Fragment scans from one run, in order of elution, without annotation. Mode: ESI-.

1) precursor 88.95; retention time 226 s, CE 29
87.81   119 / 88.73   999

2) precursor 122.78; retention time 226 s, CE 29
58.85   17 / 59.75   42 / 77.92   63 / 83.98   5 / 90.80   28 / 93.93   6 / 103.70   41 / 104.90   10 / 107.88   4 / 122.77   999

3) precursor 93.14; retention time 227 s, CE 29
73.88   1 / 92.77   999

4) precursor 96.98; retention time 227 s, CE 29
52.64   33 / 66.90   1 / 96.67   999

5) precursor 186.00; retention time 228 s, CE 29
91.84   144 / 122.96   159 / 123.84   329 / 124.90   245 / 140.96   250 / 146.87   370 / 147.93   385 / 165.95   321 / 167.01   999 / 167.94   432

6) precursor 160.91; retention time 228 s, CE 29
72.79   168 / 88.81   186 / 96.84   119 / 100.82   188 / 112.78   204 / 116.82   999 / 130.90   358 / 132.86   373 / 142.78   153 / 161.06   232

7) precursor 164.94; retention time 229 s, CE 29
73.75   264 / 74.77   220 / 100.92   235 / 120.92   413 / 132.81   412 / 135.93   265 / 136.98   999 / 146.80   669 / 148.86   694 / 164.94   408

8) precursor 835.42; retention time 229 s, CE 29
712.44   28 / 727.39   11 / 771.54   197 / 772.57   41 / 803.39   999 / 804.38   164

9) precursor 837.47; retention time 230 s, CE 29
712.52   21 / 771.54   142 / 772.50   83 / 773.62   26 / 803.55   999 / 804.40   451 / 805.41   116

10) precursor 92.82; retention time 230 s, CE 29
92.02   195 / 92.94   999

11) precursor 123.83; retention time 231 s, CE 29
59.78   83 / 61.76   999 / 76.94   14 / 79.60   769 / 90.82   66 / 92.89   14 / 104.94   119 / 105.76   30 / 123.89   841

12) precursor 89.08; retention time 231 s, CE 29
87.96   133 / 88.82   999

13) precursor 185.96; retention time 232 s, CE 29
91.80   265 / 92.83   223 / 123.93   376 / 124.96   308 / 140.96   341 / 147.01   502 / 147.99   216 / 166.04   394 / 166.94   999 / 167.99   513

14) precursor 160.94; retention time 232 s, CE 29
58.75   152 / 72.83   215 / 88.79   223 / 100.90   245 / 112.80   221 / 116.63   999 / 130.87   489 / 132.75   409 / 142.87   170 / 160.70   306

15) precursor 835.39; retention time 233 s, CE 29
712.46   55 / 713.50   18 / 727.35   47 / 728.46   23 / 759.45   17 / 771.39   338 / 772.43   166 / 803.33   999 / 804.36   338

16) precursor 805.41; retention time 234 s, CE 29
593.44   20 / 606.30   27 / 650.31   45 / 651.30   27 / 682.43   62 / 683.40   22 / 729.36   137 / 730.47   61 / 773.36   999 / 774.42   427

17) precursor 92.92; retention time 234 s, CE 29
59.97   1 / 92.77   999

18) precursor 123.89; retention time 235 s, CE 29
59.80   50 / 61.73   999 / 79.07   260 / 79.80   795 / 80.98   35 / 91.61   46 / 92.77   29 / 103.99   58 / 104.95   177 / 123.96   811

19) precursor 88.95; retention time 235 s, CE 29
87.86   115 / 88.80   999

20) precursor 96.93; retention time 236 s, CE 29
52.70   30 / 96.80   999

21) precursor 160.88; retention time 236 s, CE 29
72.82   166 / 88.80   202 / 96.87   145 / 100.87   260 / 112.80   239 / 116.85   999 / 129.84   110 / 130.84   504 / 132.86   350 / 160.98   208

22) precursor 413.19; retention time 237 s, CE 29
138.92   13 / 166.89   10 / 240.94   999 / 241.99   77 / 258.83   15 / 293.06   13 / 386.89   15

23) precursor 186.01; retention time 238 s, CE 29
90.76   198 / 93.01   176 / 123.92   343 / 124.87   315 / 140.94   366 / 146.83   370 / 147.89   379 / 165.88   269 / 166.84   999 / 167.93   484

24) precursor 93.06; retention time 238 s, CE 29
60.93   4 / 92.70   999

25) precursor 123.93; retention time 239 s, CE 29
59.85   60 / 61.13   67 / 61.77   835 / 78.78   141 / 79.69   716 / 80.80   35 / 90.75   115 / 94.79   31 / 104.96   101 / 123.87   999

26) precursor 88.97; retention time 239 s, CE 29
87.87   139 / 88.74   999

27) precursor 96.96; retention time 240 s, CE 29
52.70   36 / 96.81   999

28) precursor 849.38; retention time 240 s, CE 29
726.42   48 / 727.41   45 / 728.41   12 / 771.38   411 / 772.45   160 / 803.38   747 / 804.43   228 / 817.36   999 / 818.38   386

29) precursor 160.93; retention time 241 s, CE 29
72.79   220 / 88.95   247 / 96.67   138 / 100.80   213 / 112.83   218 / 116.76   999 / 130.88   522 / 132.76   568 / 142.87   183 / 161.02   280

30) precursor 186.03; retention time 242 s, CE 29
91.83   225 / 122.92   223 / 123.81   276 / 124.92   410 / 141.03   602 / 146.88   303 / 147.87   337 / 165.82   348 / 166.90   999 / 167.85   556

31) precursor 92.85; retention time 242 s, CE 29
71.97   2 / 92.77   999

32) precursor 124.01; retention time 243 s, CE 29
59.84   33 / 61.76   867 / 78.64   64 / 79.71   618 / 90.79   89 / 91.68   20 / 105.09   112 / 106.92   17 / 107.95   18 / 123.86   999

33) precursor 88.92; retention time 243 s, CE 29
74.90   3 / 88.72   999

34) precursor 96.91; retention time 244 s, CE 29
52.69   28 / 96.64   999

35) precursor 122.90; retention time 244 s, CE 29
58.73   14 / 59.76   24 / 77.74   33 / 90.80   18 / 93.94   18 / 95.07   5 / 103.92   16 / 104.72   26 / 107.90   5 / 122.80   999

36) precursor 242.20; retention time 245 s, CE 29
181.04   598 / 182.15   76 / 198.13   10 / 225.03   999 / 226.05   149

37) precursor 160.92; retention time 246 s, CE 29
72.83   269 / 88.80   264 / 100.70   257 / 112.87   212 / 116.15   213 / 116.81   999 / 130.86   692 / 132.98   450 / 142.86   183 / 160.90   345

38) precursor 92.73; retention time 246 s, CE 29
59.01   1 / 72.92   5 / 92.74   999

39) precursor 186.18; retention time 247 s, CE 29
90.87   205 / 91.89   275 / 123.96   505 / 124.90   600 / 140.95   399 / 146.84   457 / 147.87   453 / 165.94   260 / 166.81   999 / 167.94   521

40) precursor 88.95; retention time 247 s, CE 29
87.94   187 / 88.88   999

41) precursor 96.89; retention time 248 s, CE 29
52.69   27 / 68.98   1 / 96.76   999

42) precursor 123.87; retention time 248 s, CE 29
59.86   72 / 61.76   920 / 79.14   126 / 79.76   683 / 90.74   30 / 91.82   48 / 104.05   37 / 104.94   125 / 106.04   26 / 123.94   999

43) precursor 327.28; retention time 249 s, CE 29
170.87   999 / 172.00   81 / 201.19   197 / 210.99   76 / 229.05   162 / 239.15   53 / 290.35   95 / 291.18   225 / 308.42   56 / 309.17   179

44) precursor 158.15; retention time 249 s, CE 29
156.94   49 / 158.03   999

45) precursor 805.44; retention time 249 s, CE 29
682.29   43 / 773.52   999 / 774.45   251

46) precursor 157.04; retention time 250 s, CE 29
156.19   145 / 157.05   999

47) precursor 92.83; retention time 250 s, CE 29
58.93   1 / 73.94   1 / 92.72   999

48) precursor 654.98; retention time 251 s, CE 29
229.15   11 / 327.15   999

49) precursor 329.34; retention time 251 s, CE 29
170.91   169 / 172.04   179 / 211.16   260 / 212.11   477 / 222.06   199 / 229.22   596 / 230.14   999 / 240.05   170 / 292.19   930 / 310.15   346

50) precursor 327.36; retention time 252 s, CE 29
170.94   778 / 201.04   112 / 209.10   142 / 211.09   424 / 221.13   144 / 229.09   999 / 239.02   181 / 291.20   802 / 292.32   130 / 309.35   348

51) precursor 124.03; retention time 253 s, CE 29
59.58   33 / 61.76   771 / 79.20   321 / 79.83   426 / 81.01   18 / 90.71   101 / 96.83   98 / 104.77   120 / 108.68   55 / 123.80   999

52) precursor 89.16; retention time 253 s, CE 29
87.84   74 / 88.77   999

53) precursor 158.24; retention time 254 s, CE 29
157.19   196 / 158.02   999

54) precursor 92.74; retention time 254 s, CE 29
91.93   166 / 92.83   999

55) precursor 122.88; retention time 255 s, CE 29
59.88   28 / 76.88   10 / 77.80   42 / 79.00   8 / 88.97   5 / 90.73   19 / 103.70   24 / 104.79   19 / 108.87   15 / 122.82   999

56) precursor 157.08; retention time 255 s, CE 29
99.00   1 / 111.97   2 / 113.03   12 / 114.10   2 / 114.88   1 / 118.12   1 / 126.02   2 / 138.01   5 / 139.04   4 / 157.24   999

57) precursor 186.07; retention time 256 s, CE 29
91.74   292 / 122.90   184 / 123.98   385 / 125.04   317 / 141.03   350 / 146.98   414 / 148.01   467 / 165.87   411 / 166.91   999 / 167.93   439

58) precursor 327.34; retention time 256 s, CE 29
170.97   999 / 171.90   75 / 201.07   323 / 213.11   130 / 229.13   69 / 273.21   71 / 291.08   338 / 308.28   138 / 309.14   644 / 310.13   100

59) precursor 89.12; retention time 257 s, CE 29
87.78   95 / 88.76   999

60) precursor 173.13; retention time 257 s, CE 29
58.69   31 / 110.73   54 / 126.93   999 / 128.02   163 / 129.00   82 / 129.89   27 / 154.00   311 / 154.89   139 / 155.96   36 / 172.99   776

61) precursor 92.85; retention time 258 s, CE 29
76.01   1 / 92.76   999

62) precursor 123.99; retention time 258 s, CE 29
59.92   68 / 61.14   43 / 61.76   606 / 79.26   308 / 79.88   427 / 90.79   35 / 92.89   35 / 96.91   54 / 104.95   69 / 123.81   999

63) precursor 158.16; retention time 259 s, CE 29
157.04   172 / 158.02   999

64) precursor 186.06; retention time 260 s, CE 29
91.77   369 / 92.86   207 / 123.96   373 / 125.01   465 / 140.91   427 / 146.76   572 / 147.87   409 / 165.90   398 / 166.80   999 / 167.91   566

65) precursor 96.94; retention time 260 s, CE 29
52.73   29 / 96.84   999

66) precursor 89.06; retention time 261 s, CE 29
87.79   120 / 88.76   999

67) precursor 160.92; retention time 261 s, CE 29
72.71   290 / 88.74   246 / 96.91   253 / 100.76   275 / 116.84   999 / 130.20   138 / 130.92   526 / 132.95   644 / 142.85   147 / 160.92   379

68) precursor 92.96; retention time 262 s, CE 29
91.82   131 / 92.82   999

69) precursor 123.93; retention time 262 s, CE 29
59.79   45 / 61.80   551 / 79.03   95 / 79.69   498 / 90.79   79 / 91.77   30 / 104.18   36 / 104.87   87 / 105.96   44 / 123.93   999

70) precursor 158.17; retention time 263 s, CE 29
113.03   5 / 158.04   999

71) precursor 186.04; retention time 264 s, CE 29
91.76   295 / 92.75   328 / 123.98   531 / 124.91   469 / 140.91   449 / 146.88   500 / 147.80   448 / 165.93   512 / 166.93   999 / 167.98   565

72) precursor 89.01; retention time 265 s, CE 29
58.95   2 / 60.04   1 / 88.76   999

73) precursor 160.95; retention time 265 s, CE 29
72.78   197 / 88.72   307 / 96.74   237 / 100.81   295 / 112.75   265 / 114.69   199 / 116.71   999 / 131.06   468 / 132.67   478 / 161.01   369

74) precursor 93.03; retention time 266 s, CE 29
72.90   3 / 92.72   999

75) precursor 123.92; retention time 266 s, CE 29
59.70   74 / 61.76   744 / 79.53   712 / 90.76   160 / 92.89   27 / 96.75   57 / 104.84   63 / 123.83   999

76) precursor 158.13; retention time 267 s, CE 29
112.93   6 / 128.96   5 / 158.10   999

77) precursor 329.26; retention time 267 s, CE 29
170.97   999 / 172.08   125 / 211.02   314 / 229.04   536 / 230.17   90 / 293.29   416 / 309.44   131 / 310.18   222 / 311.26   627 / 312.37   144

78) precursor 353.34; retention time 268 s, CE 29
124.94   999 / 136.86   162 / 150.88   82 / 153.03   74 / 194.95   923 / 221.03   93 / 291.38   88 / 309.15   981 / 310.32   105 / 335.24   91

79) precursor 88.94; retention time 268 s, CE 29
70.89   1 / 88.68   999

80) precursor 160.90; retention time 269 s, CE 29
72.83   251 / 88.82   243 / 96.76   280 / 100.80   239 / 112.92   279 / 114.94   182 / 116.62   999 / 130.95   482 / 132.87   466 / 160.94   264

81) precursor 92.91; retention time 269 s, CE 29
72.88   1 / 92.78   999

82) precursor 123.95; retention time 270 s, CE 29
59.01   18 / 59.77   65 / 61.74   768 / 68.92   25 / 79.61   471 / 90.62   130 / 96.52   49 / 104.93   46 / 106.89   19 / 123.84   999

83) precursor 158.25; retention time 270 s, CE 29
112.95   6 / 138.99   5 / 158.10   999

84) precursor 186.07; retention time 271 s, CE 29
91.90   217 / 92.69   220 / 123.90   370 / 124.97   304 / 140.99   267 / 146.87   453 / 148.03   477 / 165.99   496 / 167.09   999 / 168.06   535

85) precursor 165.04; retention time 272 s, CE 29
73.80   321 / 92.92   567 / 100.87   359 / 120.91   450 / 132.98   502 / 136.02   314 / 137.01   999 / 146.77   896 / 148.94   955 / 164.88   654

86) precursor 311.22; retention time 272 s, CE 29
267.20   752 / 268.19   119 / 293.10   999 / 294.13   142

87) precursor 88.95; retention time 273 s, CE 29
74.92   2 / 88.72   999

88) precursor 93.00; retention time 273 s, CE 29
72.02   1 / 72.89   2 / 92.84   999

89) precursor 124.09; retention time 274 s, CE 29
59.69   36 / 61.72   559 / 78.81   43 / 79.68   451 / 80.71   39 / 90.74   155 / 96.81   34 / 104.82   87 / 108.07   52 / 123.96   999

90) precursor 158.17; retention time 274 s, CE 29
139.10   6 / 158.03   999

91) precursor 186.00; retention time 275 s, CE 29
90.66   190 / 91.81   212 / 123.77   312 / 124.86   255 / 140.98   322 / 146.81   283 / 147.98   356 / 165.88   348 / 166.82   999 / 167.91   468

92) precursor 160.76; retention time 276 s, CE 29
72.84   249 / 88.76   224 / 96.83   201 / 100.94   256 / 112.84   144 / 114.87   127 / 116.75   999 / 130.78   600 / 132.84   529 / 161.02   235

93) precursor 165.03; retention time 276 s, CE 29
73.77   314 / 92.78   445 / 101.82   424 / 120.89   511 / 132.94   814 / 136.08   369 / 136.75   959 / 146.92   792 / 148.88   999 / 164.91   675

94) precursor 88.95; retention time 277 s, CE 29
75.96   1 / 88.77   999

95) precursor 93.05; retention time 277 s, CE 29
61.98   1 / 73.97   1 / 92.78   999

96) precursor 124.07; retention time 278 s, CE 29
59.90   51 / 61.88   328 / 68.90   37 / 79.61   482 / 80.94   18 / 90.69   111 / 96.85   89 / 103.66   30 / 106.03   14 / 123.84   999

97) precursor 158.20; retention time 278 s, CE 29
128.95   8 / 138.96   5 / 158.03   999

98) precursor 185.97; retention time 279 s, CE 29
90.85   265 / 123.90   502 / 124.93   336 / 141.02   572 / 146.88   412 / 147.84   395 / 165.82   272 / 166.80   999 / 168.00   485 / 186.09   408

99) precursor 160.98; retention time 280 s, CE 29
72.89   233 / 88.76   260 / 96.75   242 / 100.82   409 / 112.94   337 / 116.81   999 / 130.95   700 / 132.91   489 / 142.77   336 / 160.84   364

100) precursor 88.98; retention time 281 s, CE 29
87.94   172 / 88.80   999

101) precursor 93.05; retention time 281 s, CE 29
72.93   1 / 90.13   1 / 92.79   999

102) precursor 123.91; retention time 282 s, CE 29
59.87   51 / 61.63   673 / 79.65   440 / 90.90   147 / 103.92   18 / 104.85   169 / 123.86   999

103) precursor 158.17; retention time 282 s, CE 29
112.98   9 / 129.04   5 / 138.90   8 / 158.00   999

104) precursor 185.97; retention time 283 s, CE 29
91.82   282 / 123.74   271 / 124.89   369 / 140.98   308 / 145.83   266 / 146.78   393 / 148.00   565 / 165.88   334 / 166.81   999 / 167.86   554

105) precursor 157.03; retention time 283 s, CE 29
112.92   8 / 157.04   999

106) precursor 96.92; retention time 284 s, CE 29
52.67   30 / 96.85   999

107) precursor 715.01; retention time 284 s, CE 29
307.08   18 / 366.81   35 / 669.48   11 / 671.24   999 / 696.74   10

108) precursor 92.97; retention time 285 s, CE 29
91.86   107 / 92.71   999

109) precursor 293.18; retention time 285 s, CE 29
221.18   324 / 236.07   999 / 237.12   12

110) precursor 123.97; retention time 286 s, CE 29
59.65   40 / 61.67   375 / 79.18   106 / 79.80   202 / 81.01   15 / 90.71   148 / 104.60   71 / 105.87   23 / 123.83   999

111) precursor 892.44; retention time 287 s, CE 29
610.44   999 / 656.86   477 / 767.51   706 / 768.60   376 / 813.11   375 / 850.80   618 / 852.31   496 / 858.96   571 / 860.23   877 / 870.07   792

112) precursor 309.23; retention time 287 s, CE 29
171.06   14 / 193.05   18 / 209.09   45 / 211.23   11 / 227.06   76 / 233.21   14 / 247.19   19 / 273.29   22 / 291.19   999 / 292.23   66

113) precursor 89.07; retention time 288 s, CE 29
74.87   1 / 88.71   999

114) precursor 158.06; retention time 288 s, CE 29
112.78   13 / 128.81   13 / 139.10   11 / 158.03   999

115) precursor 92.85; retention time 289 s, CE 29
72.93   5 / 90.10   1 / 92.76   999

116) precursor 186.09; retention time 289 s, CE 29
91.76   254 / 92.80   172 / 123.96   338 / 124.91   461 / 140.95   365 / 146.91   393 / 147.94   500 / 166.02   394 / 166.94   999 / 168.05   459

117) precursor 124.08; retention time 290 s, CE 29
61.74   469 / 78.67   49 / 79.65   481 / 80.85   91 / 90.74   116 / 94.73   43 / 96.72   74 / 104.01   29 / 104.80   52 / 123.90   999

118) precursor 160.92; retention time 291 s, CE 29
72.77   287 / 88.74   147 / 96.85   195 / 100.78   324 / 112.93   208 / 114.87   120 / 116.79   999 / 130.87   609 / 132.97   486 / 161.10   206

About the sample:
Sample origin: Nicotiana tabacum
Sample: material: leaf; method: LC-MS negative ion mode, Thermo LTQ; strain: White Burley
Title: M-CMV infected Nicotiana tabacum
